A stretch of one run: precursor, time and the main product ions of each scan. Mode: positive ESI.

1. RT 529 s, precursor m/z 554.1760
223.165 (6), 371.169 (100), 382.381 (5), 395.441 (6), 441.498 (5), 461.284 (6), 465.361 (7), 495.435 (6), 496.276 (12), 502.804 (10), 518.832 (19), 525.248 (8), 535.406 (6), 536.611 (40), 537.451 (15), 543.119 (8), 545.569 (5)

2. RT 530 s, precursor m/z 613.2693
181.026 (8), 189.032 (5), 227.047 (5), 245.094 (9), 283.110 (13), 313.120 (100), 369.183 (31), 501.145 (8), 557.208 (85), 613.270 (39)

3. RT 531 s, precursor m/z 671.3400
181.026 (25), 182.030 (7), 245.094 (8), 283.110 (11), 284.113 (9), 313.120 (26), 314.124 (25), 315.126 (8), 369.183 (69), 370.187 (100), 371.189 (38), 557.208 (13), 558.210 (56), 559.213 (43), 613.268 (12), 614.273 (99), 615.276 (92), 671.338 (51)

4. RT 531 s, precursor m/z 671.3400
369.119 (5), 370.130 (6), 558.151 (7), 559.141 (4), 613.444 (17), 614.273 (100), 615.148 (62)

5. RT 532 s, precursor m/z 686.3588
384.246 (6), 396.269 (5), 459.205 (8), 461.374 (11), 481.386 (5), 546.373 (15), 571.310 (13), 591.463 (12), 598.525 (5), 599.307 (7), 601.226 (5), 626.405 (9), 628.189 (12), 648.176 (6), 651.464 (6), 668.644 (23), 669.346 (100), 677.503 (7)

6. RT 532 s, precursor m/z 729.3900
453.289 (5), 614.324 (22), 626.251 (14), 644.228 (5), 669.375 (14), 670.322 (100), 671.288 (30), 710.892 (5), 711.640 (4)

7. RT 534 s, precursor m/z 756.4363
181.026 (5), 283.109 (5), 313.120 (15), 369.183 (47), 557.207 (43), 613.270 (100), 669.332 (61)

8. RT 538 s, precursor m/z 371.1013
149.045 (4), 181.026 (6), 267.000 (92), 268.978 (4), 281.051 (13), 285.010 (95), 299.062 (6), 339.039 (6), 355.070 (100)

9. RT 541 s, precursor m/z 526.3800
184.014 (24), 185.018 (8), 507.353 (100), 508.279 (39)

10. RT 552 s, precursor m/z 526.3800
183.989 (29), 185.000 (13), 185.967 (6), 507.335 (62), 508.305 (100)

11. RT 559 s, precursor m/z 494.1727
361.348 (7), 363.089 (4), 407.359 (6), 433.485 (10), 434.223 (13), 435.192 (7), 436.346 (13), 447.466 (5), 457.500 (9), 458.362 (15), 475.312 (37), 476.281 (100), 477.305 (36), 485.484 (12)

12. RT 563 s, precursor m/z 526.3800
184.001 (23), 185.027 (9), 186.044 (5), 465.178 (20), 507.343 (33), 508.315 (100)

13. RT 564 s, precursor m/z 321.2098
109.114 (10), 115.072 (9), 137.136 (15), 151.154 (9), 165.162 (13), 193.067 (11), 195.136 (19), 211.012 (11), 224.142 (12), 232.944 (9), 247.263 (8), 261.287 (22), 275.145 (36), 279.296 (10), 283.812 (11), 293.217 (9), 303.330 (100), 304.181 (14)

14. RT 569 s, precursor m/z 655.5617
299.240 (7), 373.352 (8), 375.161 (6), 507.352 (4), 524.456 (19), 567.249 (6), 579.475 (6), 581.278 (5), 597.485 (11), 598.367 (8), 599.282 (13), 623.366 (4), 637.333 (16), 638.368 (100)

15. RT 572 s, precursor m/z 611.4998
329.266 (35), 355.093 (28), 356.013 (42), 357.185 (17), 417.428 (22), 418.376 (41), 470.712 (21), 473.335 (33), 526.301 (61), 548.272 (16), 551.135 (26), 553.381 (63), 555.127 (21), 558.393 (34), 575.418 (15), 579.284 (20), 593.358 (100), 594.453 (45)

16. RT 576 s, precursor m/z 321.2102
89.080 (8), 163.148 (16), 171.130 (8), 177.110 (7), 181.798 (7), 194.932 (16), 199.136 (13), 204.213 (9), 224.179 (11), 233.214 (17), 261.043 (9), 263.106 (25), 275.239 (11), 279.160 (8), 285.290 (10), 293.315 (9), 303.131 (100), 304.164 (25)

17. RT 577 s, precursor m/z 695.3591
403.159 (14), 457.182 (71), 489.236 (15), 491.039 (10), 512.382 (12), 565.280 (11), 572.332 (22), 583.257 (11), 607.166 (12), 621.184 (20), 635.216 (27), 636.445 (22), 637.408 (55), 647.310 (10), 659.324 (13), 676.471 (27), 677.371 (100), 678.252 (19)

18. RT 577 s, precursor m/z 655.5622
104.108 (9), 197.079 (17), 208.778 (8), 211.094 (12), 212.922 (7), 299.188 (24), 299.321 (8), 325.205 (21), 375.183 (20), 394.383 (9), 542.161 (23), 543.159 (48), 598.228 (9), 599.223 (100), 638.308 (85), 646.305 (9)

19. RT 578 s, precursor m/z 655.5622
373.197 (5), 375.246 (7), 543.281 (6), 595.415 (4), 597.538 (6), 598.219 (5), 599.228 (43), 637.405 (10), 638.308 (100)

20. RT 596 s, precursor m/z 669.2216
90.962 (6), 104.856 (5), 181.026 (15), 246.984 (6), 267.254 (6), 283.113 (12), 313.118 (26), 341.710 (6), 368.398 (6), 369.182 (100), 449.299 (7), 509.838 (6), 519.572 (5), 546.817 (6), 557.206 (47), 596.110 (6), 613.269 (85), 629.621 (6)

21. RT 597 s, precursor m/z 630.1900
207.071 (9), 209.139 (9), 223.040 (48), 224.188 (16), 225.064 (20), 355.020 (23), 356.088 (9), 357.043 (28), 371.072 (60), 372.123 (36), 373.064 (100), 391.089 (5), 445.107 (18), 446.175 (17), 447.104 (47), 527.279 (7), 594.988 (61), 612.806 (24)

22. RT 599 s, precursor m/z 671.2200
231.175 (15), 283.210 (11), 403.197 (11), 426.668 (20), 448.921 (19), 457.348 (14), 523.479 (16), 541.629 (18), 559.068 (15), 568.283 (13), 599.683 (12), 612.171 (12), 613.129 (19), 614.177 (100), 615.167 (18), 630.173 (11), 652.360 (32), 653.627 (15)

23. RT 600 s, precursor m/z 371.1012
149.045 (10), 266.999 (100), 281.051 (15), 285.010 (91), 299.062 (6), 339.038 (4), 355.070 (100)

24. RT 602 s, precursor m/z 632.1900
222.982 (23), 223.978 (21), 225.037 (41), 227.078 (14), 357.111 (31), 358.309 (13), 371.185 (15), 372.056 (29), 373.077 (100), 374.064 (46), 375.032 (69), 447.033 (21), 448.149 (20), 449.083 (39), 596.294 (17), 597.151 (46), 613.681 (11), 614.792 (22)

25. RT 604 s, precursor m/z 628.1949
131.922 (6), 139.898 (6), 149.043 (6), 149.963 (6), 193.939 (5), 223.064 (36), 266.999 (20), 275.278 (6), 281.051 (28), 285.010 (14), 341.019 (17), 355.070 (100), 359.029 (12), 413.112 (5), 429.084 (5), 489.317 (5), 501.687 (7), 605.394 (5)

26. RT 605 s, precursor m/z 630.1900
207.008 (11), 222.975 (51), 224.060 (13), 224.975 (28), 298.966 (7), 355.023 (20), 356.009 (14), 356.947 (36), 371.071 (63), 372.086 (32), 373.013 (100), 445.137 (17), 446.127 (12), 447.010 (49), 594.997 (58), 611.149 (6), 612.458 (11), 613.182 (6)

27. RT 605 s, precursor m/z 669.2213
369.247 (16), 538.305 (4), 557.120 (12), 613.156 (100), 633.247 (15), 646.535 (6)

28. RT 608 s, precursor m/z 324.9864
109.122 (9), 137.094 (11), 153.041 (10), 156.165 (12), 161.066 (10), 181.051 (7), 193.153 (9), 209.075 (54), 210.262 (27), 220.990 (7), 236.278 (21), 255.140 (10), 263.772 (8), 265.083 (10), 274.099 (9), 297.297 (16), 306.003 (17), 307.228 (100)

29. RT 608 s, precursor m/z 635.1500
291.286 (6), 355.119 (75), 532.118 (7), 548.056 (12), 550.309 (7), 575.363 (6), 590.207 (6), 612.886 (5), 617.268 (100), 618.310 (79), 625.578 (10)

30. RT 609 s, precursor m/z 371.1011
149.045 (7), 266.999 (96), 281.051 (13), 285.010 (89), 299.062 (6), 339.039 (5), 355.070 (100)

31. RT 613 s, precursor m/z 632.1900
223.150 (28), 224.082 (24), 225.100 (33), 226.128 (15), 357.141 (31), 358.183 (26), 359.163 (26), 371.074 (25), 372.359 (21), 373.201 (91), 374.101 (36), 375.117 (89), 447.122 (32), 448.167 (22), 449.155 (38), 596.955 (100), 613.901 (20), 615.176 (17)

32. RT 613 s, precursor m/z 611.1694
104.107 (100), 111.907 (5), 135.867 (4), 211.942 (4), 221.088 (7), 226.212 (4), 267.803 (4), 283.265 (22), 355.068 (12), 356.070 (18), 358.933 (5), 371.692 (4), 449.244 (6), 526.260 (38), 565.641 (5)

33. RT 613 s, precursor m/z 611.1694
283.273 (40), 349.323 (9), 350.373 (9), 355.028 (29), 356.033 (79), 463.317 (9), 505.511 (11), 510.406 (17), 523.479 (10), 526.196 (100), 544.863 (9), 551.176 (16), 552.690 (19), 553.450 (28), 579.312 (13), 592.686 (24), 593.497 (73), 594.516 (19)

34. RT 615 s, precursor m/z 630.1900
207.002 (16), 222.813 (32), 224.023 (15), 225.029 (26), 299.078 (5), 355.026 (30), 355.975 (12), 357.017 (41), 370.998 (77), 372.095 (46), 373.015 (100), 391.043 (7), 430.950 (6), 444.990 (13), 446.973 (49), 594.975 (50), 611.595 (6), 612.528 (5)

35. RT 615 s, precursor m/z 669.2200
220.999 (5), 325.304 (10), 369.239 (9), 373.318 (7), 446.788 (5), 461.141 (5), 517.270 (5), 557.330 (11), 608.340 (9), 613.291 (100), 627.271 (4), 633.334 (17), 651.679 (8)

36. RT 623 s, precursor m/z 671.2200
365.234 (22), 407.254 (21), 551.398 (20), 568.088 (22), 586.249 (43), 594.660 (18), 611.325 (47), 613.349 (49), 614.232 (39), 615.331 (37), 625.585 (21), 626.635 (29), 635.598 (19), 641.287 (18), 652.618 (45), 653.410 (100), 654.827 (30), 662.739 (94)

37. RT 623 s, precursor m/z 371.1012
149.045 (7), 266.999 (88), 281.051 (12), 285.010 (90), 299.062 (6), 339.039 (5), 355.070 (100)

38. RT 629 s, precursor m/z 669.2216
369.219 (8), 557.174 (6), 584.297 (16), 609.211 (7), 610.587 (4), 611.509 (7), 613.173 (100), 651.465 (14), 652.536 (5)

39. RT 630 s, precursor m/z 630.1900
222.967 (53), 225.064 (38), 355.043 (33), 357.075 (38), 371.129 (57), 372.051 (62), 373.074 (100), 415.178 (21), 445.087 (24), 447.063 (58), 527.202 (28), 545.183 (20), 570.213 (35), 572.453 (23), 595.136 (58), 611.303 (64), 612.378 (69), 613.118 (37)

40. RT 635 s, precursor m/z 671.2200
383.683 (16), 389.176 (15), 392.308 (13), 409.086 (11), 467.197 (12), 547.521 (11), 556.398 (22), 568.477 (12), 586.074 (20), 586.900 (14), 611.239 (38), 613.838 (38), 614.648 (20), 627.175 (14), 632.124 (13), 635.240 (22), 653.467 (100), 654.428 (25)

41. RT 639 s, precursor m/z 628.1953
207.041 (7), 223.033 (29), 245.097 (6), 355.108 (28), 371.038 (100), 415.192 (23), 435.508 (6), 445.039 (32), 483.344 (4), 543.056 (10), 568.096 (9), 569.355 (8), 570.359 (12), 592.910 (33), 609.623 (8), 610.419 (26), 611.432 (24)

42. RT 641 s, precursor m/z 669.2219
333.137 (4), 369.090 (15), 481.151 (5), 494.338 (4), 551.131 (5), 557.190 (6), 584.263 (58), 609.247 (18), 610.993 (14), 613.176 (100), 633.432 (12), 637.354 (8), 650.453 (15), 651.394 (17), 660.030 (6)

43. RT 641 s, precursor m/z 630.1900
96.060 (74), 125.089 (98), 181.938 (76), 230.008 (80), 239.912 (83), 240.982 (87), 243.939 (100), 346.998 (84), 422.260 (77), 568.877 (97)

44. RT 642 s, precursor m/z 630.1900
223.006 (29), 224.100 (17), 355.096 (21), 357.038 (25), 371.029 (59), 372.102 (30), 373.000 (55), 416.276 (27), 445.146 (27), 545.089 (26), 569.285 (20), 570.158 (31), 572.269 (27), 586.543 (19), 595.006 (58), 611.376 (52), 612.444 (100), 613.332 (39)

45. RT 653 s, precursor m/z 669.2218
301.154 (12), 369.155 (8), 453.157 (8), 517.222 (8), 537.441 (8), 538.366 (8), 581.109 (9), 583.855 (12), 584.501 (17), 595.391 (8), 607.083 (13), 609.522 (30), 610.523 (11), 613.252 (100), 633.176 (9), 634.441 (14), 650.475 (13), 651.553 (47)

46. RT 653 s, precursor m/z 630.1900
119.042 (41), 128.955 (100), 133.086 (86), 169.086 (47), 171.937 (48), 257.322 (43), 378.363 (51), 409.216 (52), 420.654 (56)

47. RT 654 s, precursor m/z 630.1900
285.217 (17), 344.221 (19), 357.096 (31), 371.036 (53), 372.186 (19), 373.098 (46), 415.222 (27), 416.219 (26), 447.158 (33), 545.368 (29), 570.396 (31), 571.499 (17), 572.180 (30), 573.236 (22), 594.889 (61), 611.395 (41), 612.535 (100), 613.459 (24)

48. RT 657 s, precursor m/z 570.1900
371.075 (16), 372.107 (6), 373.044 (21), 520.991 (100), 552.390 (7), 553.361 (7)

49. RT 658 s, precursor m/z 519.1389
104.107 (47), 123.041 (23), 147.066 (17), 149.045 (25), 177.980 (17), 197.079 (26), 209.078 (24), 221.083 (16), 246.117 (16), 255.122 (18), 281.051 (100), 299.062 (35), 313.169 (19), 415.046 (18), 459.247 (63), 460.252 (43), 487.415 (14), 501.434 (30)

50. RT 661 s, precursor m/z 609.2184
183.987 (13), 255.123 (9), 268.073 (12), 309.231 (17), 471.337 (15), 478.943 (15), 506.397 (13), 522.450 (8), 523.611 (9), 524.262 (83), 525.313 (27), 550.220 (19), 551.395 (33), 573.299 (8), 577.167 (8), 590.358 (42), 591.317 (100), 592.352 (57)

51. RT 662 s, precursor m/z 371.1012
149.045 (8), 267.000 (95), 281.051 (12), 285.010 (88), 299.062 (5), 339.039 (5), 355.070 (100)

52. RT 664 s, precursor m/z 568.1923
107.854 (6), 109.850 (7), 149.045 (15), 181.073 (6), 223.063 (35), 237.079 (80), 252.939 (9), 281.051 (72), 285.011 (20), 299.061 (29), 341.017 (12), 344.977 (9), 355.071 (100), 359.160 (7), 415.034 (18), 465.122 (6), 467.208 (6), 555.321 (6)

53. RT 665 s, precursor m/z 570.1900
371.038 (11), 372.061 (7), 373.053 (28), 520.158 (7), 521.071 (100)

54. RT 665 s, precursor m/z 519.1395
147.066 (25), 149.045 (42), 221.085 (12), 223.063 (5), 281.051 (100), 299.062 (44), 326.966 (25), 341.017 (16), 344.977 (15), 415.037 (18), 459.252 (6)

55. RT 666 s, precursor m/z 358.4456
156.160 (9), 196.977 (11), 198.053 (19), 239.230 (10), 246.196 (18), 257.184 (11), 267.281 (30), 268.087 (77), 269.228 (100), 270.118 (89), 286.949 (9), 288.060 (26), 298.240 (28), 322.335 (15), 324.380 (9), 340.354 (76), 342.088 (17), 350.098 (39)

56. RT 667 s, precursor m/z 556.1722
104.107 (4), 184.074 (6), 207.033 (24), 223.064 (100), 225.044 (29), 267.000 (15), 281.051 (100), 285.010 (10), 297.083 (10), 299.060 (38), 355.070 (72), 371.102 (4)

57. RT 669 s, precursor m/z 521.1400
281.105 (22), 282.093 (12), 283.043 (26), 299.079 (5), 301.043 (5), 502.428 (10), 503.490 (15), 505.006 (100)

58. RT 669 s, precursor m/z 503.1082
147.066 (49), 149.045 (72), 167.055 (5), 183.023 (6), 221.085 (26), 239.095 (5), 281.051 (100), 299.062 (42), 326.966 (35), 341.018 (26), 344.977 (25), 359.028 (10), 415.037 (48)

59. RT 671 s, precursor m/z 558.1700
133.086 (13), 152.147 (8), 176.832 (8), 207.033 (15), 223.064 (100), 224.064 (26), 225.060 (56), 227.042 (16), 281.051 (67), 282.052 (32), 283.048 (91), 299.060 (29), 300.065 (13), 301.059 (32), 317.362 (8), 355.071 (32), 357.068 (76), 410.353 (8)

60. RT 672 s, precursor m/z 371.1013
129.055 (4), 149.045 (6), 209.079 (5), 266.999 (100), 281.051 (13), 285.010 (84), 299.062 (4), 339.039 (4), 355.070 (92)

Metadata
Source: Homo sapiens
Mass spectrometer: LTQ Velos ETD
Run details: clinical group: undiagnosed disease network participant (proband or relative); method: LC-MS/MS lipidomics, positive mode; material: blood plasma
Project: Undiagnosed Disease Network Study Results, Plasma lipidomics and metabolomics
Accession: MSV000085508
